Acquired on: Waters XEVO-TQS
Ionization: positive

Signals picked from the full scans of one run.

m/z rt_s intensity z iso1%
233.031 118 3.1e7 - -
232.903 118 2.9e7 - -
233.288 118 2.6e7 - -
409.461 119 3.4e7 - -
232.839 119 3.0e7 - -
694.564 119 2.9e7 - -
232.775 119 2.6e7 - -
232.711 119 2.6e7 - -
694.628 121 2.7e7 - -
832.562 121 2.4e7 - -
714.726 122 3.8e7 - -
715.110 122 3.8e7 - -
714.790 122 3.7e7 - -
714.662 122 3.6e7 - -
515.850 122 3.1e7 - -
759.339 122 3.0e7 - -
694.820 122 2.6e7 - -
694.948 122 2.6e7 - -
833.970 122 2.5e7 - -
715.046 123 3.5e7 - -
694.692 125 2.7e7 - -
714.598 126 3.1e7 - -
714.854 127 3.7e7 - -
694.500 127 3.5e7 - -
714.982 128 3.6e7 - -
734.312 128 3.1e7 - -
408.757 129 3.4e7 - -
715.238 129 3.1e7 - -
409.525 129 2.8e7 - -
715.302 129 2.4e7 - -
831.602 130 2.7e7 - -
686.435 130 2.6e7 - -
686.371 131 2.8e7 - -
459.775 131 2.7e7 - -
714.534 131 2.6e7 - -
833.202 131 2.4e7 - -
714.918 133 3.5e7 - -
715.174 133 3.1e7 - -
408.693 134 3.0e7 - -
833.074 136 3.0e7 - -
288.343 137 7.1e7 - -
288.215 137 6.9e7 - -
288.407 137 6.1e7 - -
287.959 137 5.8e7 - -
288.535 137 5.6e7 - -
737.065 137 4.4e7 - -
287.767 137 4.3e7 - -
736.809 137 4.0e7 - -
288.279 138 7.3e7 - -
288.151 138 6.5e7 - -
288.023 138 6.4e7 - -
288.087 138 6.3e7 - -
288.471 138 6.0e7 - -
287.895 138 5.4e7 - -
287.831 138 5.0e7 - -
288.599 138 3.6e7 - -
832.754 139 2.7e7 - -
832.882 141 3.1e7 - -
428.089 142 4.0e7 - -
428.345 142 3.7e7 - -
428.409 142 3.7e7 - -
427.833 142 3.4e7 - -
427.897 142 3.3e7 - -
428.537 142 3.2e7 - -
832.818 142 3.0e7 - -
737.001 143 4.5e7 - -
428.281 143 3.9e7 - -
428.025 143 3.8e7 - -
832.946 143 3.0e7 - -
831.666 143 3.0e7 - -
428.153 144 4.2e7 - -
428.217 144 4.1e7 - -
427.961 144 4.0e7 - -
135.655 145 7.0e7 - -
428.473 145 3.3e7 - -
831.730 145 3.2e7 - -
827.570 145 3.1e7 - -
136.104 146 9.1e7 - -
135.911 146 8.3e7 - -
135.847 146 8.2e7 - -
135.783 146 8.0e7 - -
136.232 146 7.9e7 - -
135.719 146 7.6e7 - -
136.296 146 7.6e7 - -
135.591 146 6.0e7 - -
136.360 146 4.8e7 - -
828.018 146 4.4e7 - -
827.826 146 4.2e7 - -
135.527 146 4.1e7 - -
828.146 146 4.0e7 - -
828.082 146 4.0e7 - -
827.890 146 3.9e7 - -
827.698 146 3.8e7 - -
827.762 146 3.8e7 - -
828.210 146 3.8e7 - -
827.634 146 3.6e7 - -
135.975 147 8.8e7 - -
136.040 147 8.8e7 - -
136.168 147 8.4e7 - -
827.954 147 4.3e7 - -
686.371 147 2.9e7 - -
828.274 149 3.3e7 - -
759.531 150 3.2e7 - -
759.467 150 2.8e7 - -
737.257 151 3.9e7 - -
760.299 151 3.0e7 - -
686.435 151 2.7e7 - -
736.873 152 4.4e7 - -
737.129 152 4.4e7 - -
736.937 152 4.4e7 - -
736.680 152 3.7e7 - -
736.617 152 3.3e7 - -
694.692 152 2.5e7 - -
692.387 153 4.0e7 - -
737.385 153 3.0e7 - -
694.628 154 2.9e7 - -
833.010 154 2.9e7 - -
694.564 155 2.9e7 - -
832.690 155 2.9e7 - -
694.756 155 2.8e7 - -
832.306 155 2.8e7 - -
833.970 158 2.4e7 - -
832.626 159 2.6e7 - -
536.077 159 2.5e7 - -
737.193 160 4.2e7 - -
736.745 160 4.0e7 - -
712.550 160 2.6e7 - -
833.906 161 2.7e7 - -
833.074 162 2.9e7 - -
487.749 162 2.5e7 - -
686.371 163 2.8e7 - -
202.238 169 6.7e7 - -
201.982 170 7.2e7 - -
261.136 171 8.2e7 - -
260.944 171 8.2e7 - -
261.008 171 7.9e7 - -
260.880 171 7.9e7 - -
202.046 171 7.4e7 - -
261.264 171 7.3e7 - -
202.110 171 7.1e7 - -
261.328 171 7.1e7 - -
201.790 171 6.8e7 - -
261.392 171 6.8e7 - -
260.752 171 6.7e7 - -
201.854 171 6.6e7 - -
201.598 171 4.6e7 - -
203.134 171 2.8e7 - -
261.072 172 8.0e7 - -
261.200 172 7.7e7 - -
201.918 172 7.0e7 - -
260.816 172 6.9e7 - -
202.302 172 6.1e7 - -
201.726 172 5.9e7 - -
201.662 172 5.6e7 - -
260.688 172 5.5e7 - -
202.366 172 4.7e7 - -
261.456 172 4.4e7 - -
260.624 172 4.3e7 - -
202.174 174 7.2e7 - -
409.461 174 3.1e7 - -
203.070 175 2.7e7 - -
408.757 176 3.2e7 - -
760.299 178 2.7e7 - -
715.302 186 3.3e7 - -
174.837 191 4.6e7 - -
174.773 191 4.6e7 - -
174.645 191 4.1e7 - -
174.581 191 3.9e7 - -
174.901 192 4.6e7 - -
175.029 192 4.5e7 - -
174.709 192 4.5e7 - -
174.965 192 4.4e7 - -
175.093 192 4.4e7 - -
174.517 192 3.5e7 - -
832.178 193 3.4e7 - -
833.074 193 3.1e7 - -
212.929 194 6.4e7 - -
212.801 194 6.3e7 - -
212.609 194 6.1e7 - -
212.481 194 5.9e7 - -
212.545 194 5.8e7 - -
212.737 194 5.7e7 - -
213.057 194 5.4e7 - -
212.353 194 3.9e7 - -
760.107 194 3.6e7 - -
212.673 195 6.4e7 - -
212.993 195 6.1e7 - -
212.417 195 5.2e7 - -
239.946 195 3.9e7 - -
240.394 195 3.7e7 - -
832.946 195 3.1e7 - -
832.818 195 3.0e7 - -
831.666 195 3.0e7 - -
212.865 196 6.2e7 - -
240.202 196 4.4e7 - -
240.074 196 4.4e7 - -
240.266 198 4.5e7 - -
759.851 198 4.1e7 - -
240.010 198 3.9e7 - -
759.787 198 3.8e7 - -
